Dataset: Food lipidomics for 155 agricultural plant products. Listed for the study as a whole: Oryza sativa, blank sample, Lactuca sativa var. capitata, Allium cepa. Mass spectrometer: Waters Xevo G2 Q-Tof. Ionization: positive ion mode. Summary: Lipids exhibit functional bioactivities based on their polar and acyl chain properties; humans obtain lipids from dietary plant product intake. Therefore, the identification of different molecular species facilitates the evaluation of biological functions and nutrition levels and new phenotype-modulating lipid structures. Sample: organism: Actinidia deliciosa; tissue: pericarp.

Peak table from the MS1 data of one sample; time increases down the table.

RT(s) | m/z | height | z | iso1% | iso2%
4 | 170.125 | 5.4e2 | - | - | -
5 | 171.151 | 5.1e2 | - | - | -
5 | 182.985 | 2.9e2 | - | - | -
5 | 215.014 | 3.4e2 | - | - | -
5 | 144.979 | 6.9e2 | - | - | -
6 | 144.985 | 5.1e2 | - | - | -
8 | 190.956 | 5.8e2 | - | - | -
9 | 251.167 | 3.2e2 | - | - | -
10 | 188.957 | 5.5e2 | - | - | -
10 | 118.085 | 4.0e2 | - | - | -
11 | 170.129 | 5.8e2 | - | - | -
11 | 190.960 | 5.8e2 | - | - | -
11 | 207.162 | 3.4e2 | - | - | -
11 | 149.020 | 4.0e2 | - | - | -
12 | 144.983 | 5.3e2 | - | - | -
13 | 158.153 | 2.9e2 | - | - | -
14 | 868.211 | 1.0e3 | - | - | -
14 | 190.954 | 4.4e2 | - | - | -
15 | 515.190 | 1.0e3 | - | - | -
15 | 205.105 | 5.5e2 | - | - | -
17 | 193.051 | 1.0e3 | - | - | -
17 | 360.147 | 8.3e2 | - | - | -
17 | 165.053 | 8.0e2 | - | - | -
17 | 118.085 | 7.8e2 | - | - | -
17 | 181.084 | 5.7e2 | - | - | -
17 | 184.081 | 4.4e2 | - | - | -
19 | 223.061 | 1.0e3 | - | - | -
19 | 147.045 | 9.6e2 | - | - | -
19 | 163.041 | 8.8e2 | - | - | -
19 | 259.095 | 8.4e2 | - | - | -
19 | 441.174 | 8.2e2 | - | - | -
19 | 129.053 | 5.9e2 | - | - | -
19 | 237.112 | 5.9e2 | - | - | -
19 | 147.079 | 5.6e2 | - | - | -
19 | 770.435 | 5.4e2 | - | - | -
19 | 221.119 | 4.5e2 | - | - | -
19 | 180.068 | 3.5e2 | - | - | -
19 | 177.055 | 3.0e2 | - | - | -
19 | 337.085 | 2.9e2 | - | - | -
19 | 197.078 | 6.9e2 | - | - | -
19 | 197.115 | 6.0e2 | - | - | -
19 | 155.109 | 5.8e2 | - | - | -
19 | 172.132 | 5.4e2 | - | - | -
19 | 177.051 | 4.9e2 | - | - | -
19 | 218.101 | 4.0e2 | - | - | -
19 | 191.142 | 3.1e2 | - | - | -
19 | 137.132 | 3.1e2 | - | - | -
20 | 171.145 | 7.2e2 | - | - | -
20 | 153.126 | 6.8e2 | - | - | -
20 | 187.132 | 6.5e2 | - | - | -
20 | 219.174 | 6.3e2 | - | - | -
20 | 237.187 | 5.6e2 | - | - | -
20 | 135.102 | 5.3e2 | - | - | -
20 | 135.118 | 4.1e2 | - | - | -
20 | 167.141 | 3.9e2 | - | - | -
20 | 143.104 | 3.5e2 | - | - | -
20 | 227.130 | 3.5e2 | - | - | -
21 | 206.067 | 8.2e2 | - | - | -
21 | 197.120 | 5.0e2 | - | - | -
21 | 1079.521 | 4.6e2 | - | - | -
21 | 130.052 | 3.3e2 | - | - | -
21 | 251.167 | 2.9e2 | - | - | -
22 | 226.147 | 4.3e2 | - | - | -
22 | 371.109 | 4.1e2 | - | - | -
22 | 147.936 | 3.6e2 | - | - | -
22 | 237.184 | 6.8e2 | - | - | -
22 | 210.051 | 4.2e2 | - | - | -
22 | 231.063 | 3.4e2 | - | - | -
22 | 226.179 | 6.0e2 | - | - | -
22 | 155.101 | 3.9e2 | - | - | -
23 | 227.158 | 7.6e2 | - | - | -
23 | 163.134 | 4.4e2 | - | - | -
23 | 143.107 | 3.6e2 | - | - | -
23 | 763.418 | 3.5e2 | - | - | -
23 | 466.272 | 9.9e2 | 1 | 35 | -
23 | 1116.561 | 9.3e2 | - | - | -
23 | 925.485 | 7.9e2 | - | - | -
23 | 226.183 | 7.0e2 | - | - | -
23 | 125.098 | 5.1e2 | - | - | -
23 | 209.157 | 3.8e2 | - | - | -
23 | 1118.573 | 3.8e2 | - | - | -
23 | 276.197 | 4.5e2 | - | - | -
23 | 221.192 | 4.0e2 | - | - | -
23 | 170.129 | 2.9e2 | - | - | -
23 | 517.312 | 5.3e2 | 1 | 49 | -
23 | 181.122 | 4.6e2 | - | - | -
23 | 295.110 | 4.2e2 | - | - | -
23 | 235.169 | 4.0e2 | - | - | -
23 | 201.076 | 3.9e2 | - | - | -
23 | 163.039 | 3.4e2 | - | - | -
24 | 1099.532 | 4.6e2 | - | - | -
24 | 1117.559 | 7.0e2 | - | - | -
24 | 111.089 | 5.3e2 | - | - | -
24 | 569.382 | 3.6e2 | 1 | 53 | -
24 | 984.508 | 7.2e2 | 1 | 63 | -
24 | 1059.502 | 4.7e2 | - | - | -
24 | 190.952 | 4.3e2 | - | - | -
24 | 148.060 | 3.6e2 | - | - | -
24 | 521.350 | 3.4e2 | - | - | -
24 | 1117.578 | 5.9e2 | - | - | -
24 | 531.338 | 5.4e2 | - | - | -
25 | 550.341 | 8.5e2 | - | - | -
25 | 485.325 | 6.8e2 | - | - | -
25 | 219.173 | 4.2e2 | - | - | -
25 | 967.505 | 4.1e2 | 1 | 48 | -
25 | 195.137 | 3.0e2 | - | - | -
25 | 926.477 | 5.3e2 | - | - | -
25 | 571.316 | 3.3e2 | - | - | -
25 | 155.976 | 3.2e2 | - | - | -
25 | 971.530 | 2.9e2 | - | - | -
25 | 223.170 | 2.8e2 | - | - | -
25 | 147.932 | 6.8e2 | - | - | -
25 | 1102.583 | 4.8e2 | - | - | -
25 | 465.305 | 4.3e2 | - | - | -
25 | 532.330 | 4.2e2 | - | - | -
25 | 471.311 | 4.0e2 | - | - | -
25 | 504.348 | 2.9e2 | - | - | -
26 | 1099.520 | 4.5e2 | - | - | -
26 | 213.153 | 3.2e2 | - | - | -
26 | 215.017 | 3.2e2 | - | - | -
26 | 502.335 | 3.2e2 | - | - | -
26 | 226.181 | 6.8e2 | - | - | -
26 | 1102.562 | 6.3e2 | - | - | -
26 | 228.197 | 5.9e2 | - | - | -
26 | 163.042 | 5.8e2 | - | - | -
26 | 1058.515 | 4.6e2 | - | - | -
26 | 178.121 | 4.5e2 | - | - | -
26 | 309.211 | 3.7e2 | - | - | -
26 | 984.548 | 3.3e2 | - | - | -
26 | 503.336 | 8.8e2 | - | - | -
26 | 541.300 | 3.8e2 | - | - | -
26 | 499.300 | 2.9e2 | - | - | -
27 | 209.062 | 6.8e2 | - | - | -
27 | 457.328 | 3.3e2 | - | - | -
27 | 149.933 | 6.2e2 | - | - | -
27 | 268.190 | 4.7e2 | - | - | -
27 | 170.126 | 3.1e2 | - | - | -
27 | 237.187 | 3.9e2 | - | - | -
27 | 550.350 | 7.4e2 | - | - | -
27 | 926.469 | 4.1e2 | - | - | -
27 | 149.022 | 3.6e2 | - | - | -
28 | 283.151 | 7.4e2 | 1 | 17 | -
28 | 970.526 | 4.6e2 | - | - | -
28 | 235.169 | 3.9e2 | - | - | -
28 | 502.325 | 3.5e2 | - | - | -
28 | 144.983 | 3.4e2 | - | - | -
28 | 155.972 | 4.1e2 | - | - | -
28 | 925.485 | 3.5e2 | - | - | -
28 | 197.004 | 3.0e2 | - | - | -
29 | 171.150 | 3.9e2 | - | - | -
29 | 967.497 | 3.2e2 | - | - | -
29 | 182.985 | 3.2e2 | - | - | -
29 | 268.190 | 5.9e2 | - | - | -
29 | 170.130 | 5.8e2 | - | - | -
30 | 483.316 | 9.8e2 | - | - | -
30 | 209.057 | 9.5e2 | - | - | -
30 | 531.330 | 6.3e2 | - | - | -
30 | 199.180 | 3.0e2 | - | - | -
30 | 485.328 | 5.8e2 | 1 | 24 | -
30 | 1102.580 | 4.4e2 | - | - | -
30 | 169.130 | 3.9e2 | - | - | -
30 | 272.187 | 3.3e2 | - | - | -
30 | 209.060 | 7.3e2 | - | - | -
30 | 188.959 | 5.3e2 | - | - | -
30 | 195.141 | 3.9e2 | - | - | -
30 | 237.180 | 3.4e2 | - | - | -
30 | 571.327 | 3.1e2 | - | - | -
32 | 484.312 | 3.8e2 | - | - | -
32 | 471.299 | 3.5e2 | - | - | -
32 | 541.323 | 3.3e2 | - | - | -
32 | 517.305 | 3.9e2 | - | - | -
32 | 249.208 | 6.8e2 | - | - | -
32 | 483.310 | 6.4e2 | - | - | -
33 | 270.205 | 8.4e2 | - | - | -
33 | 215.015 | 6.2e2 | - | - | -
33 | 209.058 | 3.3e2 | - | - | -
33 | 155.973 | 5.4e2 | - | - | -
33 | 147.932 | 6.6e2 | - | - | -
33 | 501.329 | 6.4e2 | - | - | -
33 | 503.341 | 4.1e2 | - | - | -
33 | 488.338 | 3.8e2 | - | - | -
33 | 249.205 | 7.3e2 | - | - | -
33 | 149.930 | 6.1e2 | - | - | -
34 | 527.345 | 3.1e2 | - | - | -
34 | 501.345 | 3.7e2 | - | - | -
34 | 522.372 | 4.8e2 | - | - | -
34 | 529.314 | 4.6e2 | - | - | -
34 | 527.332 | 3.9e2 | - | - | -
34 | 190.959 | 5.6e2 | - | - | -
34 | 271.205 | 3.0e2 | - | - | -
35 | 505.363 | 3.2e2 | - | - | -
35 | 485.320 | 4.6e2 | - | - | -
35 | 249.207 | 7.3e2 | - | - | -
35 | 470.331 | 2.9e2 | - | - | -
36 | 215.023 | 4.9e2 | - | - | -
36 | 184.099 | 5.7e2 | - | - | -
36 | 501.309 | 3.2e2 | - | - | -
36 | 215.018 | 6.0e2 | - | - | -
36 | 170.134 | 2.9e2 | - | - | -
36 | 505.349 | 3.3e2 | - | - | -
